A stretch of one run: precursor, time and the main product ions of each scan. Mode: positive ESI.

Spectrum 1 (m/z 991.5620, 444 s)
991.5576: 999, 697.3344: 58, 335.2575: 49, 989.5513: 48, 336.2621: 25

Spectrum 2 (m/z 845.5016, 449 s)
845.5033: 999, 843.4855: 165, 184.0728: 153, 313.2752: 148, 365.2311: 85, 273.1840: 46, 842.4806: 46, 535.2948: 41, 603.4611: 37, 536.2912: 37, 551.2843: 31, 239.2379: 28, 841.4529: 25, 539.2906: 24, 366.2239: 24, 661.4674: 23, 587.4643: 22, 591.2275: 22, 314.2774: 21

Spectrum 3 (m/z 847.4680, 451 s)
845.5043: 999, 847.4695: 656, 535.2893: 66, 313.2733: 50, 844.4890: 42, 591.2273: 39, 184.0720: 37, 843.4882: 35, 551.2925: 32, 365.2309: 29

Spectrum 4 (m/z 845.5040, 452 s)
845.5012: 999, 843.4860: 99, 551.2858: 60, 535.2906: 55, 184.0731: 52, 313.2709: 33, 536.2932: 27, 603.4602: 21, 842.4816: 21, 291.1929: 20, 591.2248: 19, 273.1848: 18, 365.2342: 17, 519.2969: 16, 275.1982: 14, 585.4529: 13, 552.2835: 12, 314.2755: 12, 587.4695: 11, 274.1865: 11, 109.1000: 11, 135.1163: 10, 366.2330: 10

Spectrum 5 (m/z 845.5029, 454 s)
845.5029: 999, 843.4886: 90, 535.2887: 66, 551.2818: 62, 184.0734: 51, 313.2755: 42, 365.2356: 28, 273.1818: 21, 333.2406: 16, 552.2772: 16, 536.2862: 15, 291.1978: 12, 289.1786: 11, 347.2314: 11, 549.2739: 10, 842.5142: 10, 335.2562: 10, 333.2035: 10, 366.2329: 10, 603.4735: 10, 569.3066: 9, 317.2091: 9, 841.4667: 8, 585.4503: 8, 275.2003: 8, 520.2960: 8

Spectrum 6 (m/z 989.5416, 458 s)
989.5446: 999, 985.5714: 305, 986.5718: 269, 987.5786: 240, 333.2425: 66, 335.2547: 64, 184.0737: 57, 259.2037: 54

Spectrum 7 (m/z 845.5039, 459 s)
845.5029: 999, 843.4887: 754, 184.0729: 237, 313.2746: 166, 273.1825: 103, 551.2831: 95, 365.2281: 87, 842.4702: 77, 609.4453: 67, 519.2989: 62, 291.1982: 59, 242.1944: 45

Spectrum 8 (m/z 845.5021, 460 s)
845.4984: 999, 843.4885: 845, 184.0740: 262, 313.2751: 208, 365.2322: 196, 273.1829: 162, 291.1954: 102, 519.2949: 90, 335.2591: 88, 603.4686: 76, 314.2805: 65, 143.0861: 65, 659.4593: 59, 569.2955: 55, 604.4756: 51

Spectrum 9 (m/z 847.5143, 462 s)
847.5174: 999, 845.4999: 733, 844.4910: 303, 313.2703: 229, 184.0738: 139, 519.2922: 130, 273.1863: 128, 275.1973: 90, 365.2299: 84, 843.4940: 74, 367.2455: 64, 520.2996: 59, 291.1976: 59, 605.4805: 57, 603.4622: 48, 569.2876: 45, 239.2361: 43, 314.2762: 42, 604.4730: 37, 293.2093: 34, 347.2213: 30, 539.2955: 30, 606.4746: 28, 366.2344: 27, 257.1893: 26, 349.2397: 25, 667.4536: 24, 589.4916: 22

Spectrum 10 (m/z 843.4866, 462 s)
843.4903: 999, 313.2744: 380, 519.2908: 214, 273.1849: 211, 841.4658: 199, 365.2360: 185, 603.4565: 157, 184.0736: 144, 335.2580: 123, 291.1946: 107, 336.2578: 94, 349.1980: 70

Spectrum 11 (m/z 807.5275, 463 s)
184.0733: 999, 335.2574: 461, 275.2012: 156, 336.2625: 95, 627.4709: 64, 804.5359: 63, 173.1302: 63, 609.4510: 57, 121.1008: 57, 273.1856: 56, 786.5206: 54, 367.2490: 45, 628.4408: 45, 109.0986: 44, 349.2384: 43, 119.0867: 42, 276.2068: 41, 625.4444: 40, 365.2363: 38, 804.4569: 38, 149.0980: 37, 163.1093: 36, 267.1588: 35, 291.1945: 35, 95.0845: 35, 805.5168: 34

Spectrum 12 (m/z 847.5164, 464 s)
847.5167: 999, 845.4997: 673, 313.2730: 210, 844.4919: 144, 519.2928: 99, 843.4891: 64, 273.1829: 62, 365.2304: 60, 275.2024: 56, 184.0722: 52, 569.2953: 46, 520.3018: 41, 314.2788: 41, 367.2473: 40, 605.4791: 38, 603.4601: 38, 619.4135: 32, 604.4701: 28, 257.1884: 27, 274.1857: 23, 567.2770: 22, 335.2607: 21, 351.2192: 21, 587.4684: 21, 349.2377: 18, 291.1935: 18, 586.4593: 17, 845.6107: 16

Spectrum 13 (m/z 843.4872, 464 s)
843.4863: 999, 313.2708: 213, 519.2925: 200, 184.0727: 187, 841.4617: 157, 351.2178: 139, 335.2588: 132, 273.1832: 105, 619.4142: 104, 275.1979: 100, 365.2289: 99, 569.2931: 90, 841.5330: 63, 603.4573: 57, 567.2794: 54, 520.3022: 52

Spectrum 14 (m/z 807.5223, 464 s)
184.0725: 999, 335.2570: 488, 275.1998: 172, 336.2637: 158, 627.4579: 124, 367.2469: 80, 625.4465: 80, 776.5247: 80, 609.4544: 79, 628.4578: 77, 804.5403: 66, 261.2264: 65, 276.2056: 61, 349.2345: 61, 804.4711: 55, 333.2424: 53, 786.5218: 50, 273.1841: 40, 528.3662: 40, 293.2104: 40, 247.2063: 39, 337.2723: 39, 803.4455: 39, 805.4532: 39, 291.1982: 38, 119.0835: 38, 788.5392: 38, 163.1107: 37

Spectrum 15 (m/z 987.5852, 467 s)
987.5883: 999, 985.5701: 527, 984.5612: 72, 335.2639: 63, 983.5575: 60, 659.3484: 39, 731.3508: 32

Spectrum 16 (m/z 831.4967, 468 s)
184.0724: 999, 507.4001: 139, 313.2730: 126, 828.5499: 102, 275.2018: 91, 413.2209: 88, 185.0768: 72, 651.4511: 65, 831.4915: 63, 349.2375: 55, 829.4694: 47, 652.4605: 44

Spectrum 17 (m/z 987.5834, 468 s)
987.5851: 999, 985.5709: 682, 983.5623: 57, 984.5330: 46, 681.3473: 35, 313.2733: 30

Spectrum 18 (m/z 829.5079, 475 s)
829.5074: 999, 184.0727: 245, 535.2878: 104, 536.2905: 50, 185.0750: 43, 769.4678: 42, 645.4678: 28, 826.5333: 28, 313.2771: 23, 643.4471: 21, 569.4500: 19, 537.2896: 18

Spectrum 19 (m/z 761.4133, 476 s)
184.0735: 999, 517.3863: 250, 518.3932: 136, 533.3885: 118, 185.0739: 117, 743.3994: 102, 758.5734: 94, 535.3975: 84, 124.9998: 52, 759.5790: 48

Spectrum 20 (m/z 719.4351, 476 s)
719.4337: 999, 519.2833: 149, 441.2082: 143, 313.2753: 98, 184.0758: 79, 539.2841: 73, 165.1237: 48, 520.3015: 40

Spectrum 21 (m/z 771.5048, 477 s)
609.4517: 999, 610.4559: 453, 771.5084: 251, 611.4540: 113, 591.4413: 83, 517.4009: 71, 241.1884: 46, 175.1504: 38, 211.1464: 37, 612.4723: 36, 433.3172: 35, 227.1755: 35, 405.3186: 35, 553.3931: 34, 535.4100: 33, 769.4716: 30, 184.0770: 27, 518.3987: 27, 171.1176: 26, 351.2643: 26, 149.1329: 26, 581.4236: 25, 427.3173: 24, 185.1302: 24, 299.2403: 24, 592.4594: 24, 527.3790: 24, 257.1881: 22

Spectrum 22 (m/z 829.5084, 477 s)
829.5083: 999, 184.0732: 140, 535.2892: 130, 536.2921: 22, 645.4727: 18, 827.4882: 16, 313.2689: 15, 259.2023: 14, 769.4592: 13, 273.1810: 13, 335.2555: 12, 643.4525: 11, 826.4737: 10, 691.3997: 9

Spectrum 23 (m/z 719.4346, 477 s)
719.4330: 999, 441.2090: 115, 519.2994: 98, 520.2972: 74, 717.4528: 47, 576.4979: 37

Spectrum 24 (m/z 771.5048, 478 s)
609.4520: 999, 610.4550: 464, 771.5056: 215, 611.4595: 117, 591.4454: 64, 517.4049: 56, 592.4467: 38, 535.4191: 31, 107.0861: 29, 461.3207: 28, 518.4045: 28, 608.4421: 27, 147.1174: 27, 501.3593: 26, 195.1142: 25, 351.2704: 24, 183.1149: 23, 391.2957: 23, 513.3580: 22, 197.1328: 22, 199.1415: 22, 540.3749: 22, 185.1306: 21, 119.0872: 21, 173.1331: 20, 323.2346: 20

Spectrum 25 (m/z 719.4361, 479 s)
719.4357: 999, 441.2090: 175, 519.2889: 115, 717.4135: 106, 184.0741: 98, 442.2088: 51

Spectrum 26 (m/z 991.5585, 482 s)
991.5610: 999, 989.5636: 67, 988.5859: 59, 987.5853: 56, 682.3607: 34, 681.3469: 30

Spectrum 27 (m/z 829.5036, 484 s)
827.4948: 999, 184.0723: 612, 829.5050: 287, 647.4866: 145, 313.2725: 118, 771.4826: 102, 535.2850: 97, 533.2706: 76, 826.5195: 72, 772.4758: 57, 347.2215: 55, 826.4587: 54, 275.1975: 53, 273.1854: 51

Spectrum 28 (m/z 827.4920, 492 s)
827.4920: 999, 273.1851: 228, 184.0728: 190, 347.2201: 165, 313.2732: 111, 519.2933: 97, 585.4531: 95, 549.2665: 61, 217.1618: 59, 825.4866: 55, 259.2071: 52, 348.2222: 44, 239.2399: 40, 291.1992: 38, 824.5318: 33, 586.4588: 31, 237.1597: 31, 641.4377: 30, 331.1909: 29, 603.4611: 29, 255.1767: 29, 131.0842: 27, 147.0805: 27, 173.1282: 27

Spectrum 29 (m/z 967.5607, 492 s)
967.5619: 999, 335.2546: 98, 507.4075: 54, 269.1747: 53

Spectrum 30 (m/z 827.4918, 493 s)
827.4914: 999, 184.0730: 249, 273.1859: 131, 313.2730: 107, 347.2191: 91, 217.1606: 87, 519.2930: 77, 825.5018: 66, 549.2675: 62, 550.2688: 54, 145.1023: 44, 824.5157: 42, 585.4522: 33, 535.2919: 32

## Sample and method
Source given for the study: food metagenome
Acquired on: maXis
Method: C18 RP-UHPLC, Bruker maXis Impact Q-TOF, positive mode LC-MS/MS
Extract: ethanol
Material: food and beverage
Data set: Global Foodomics dataset 3500
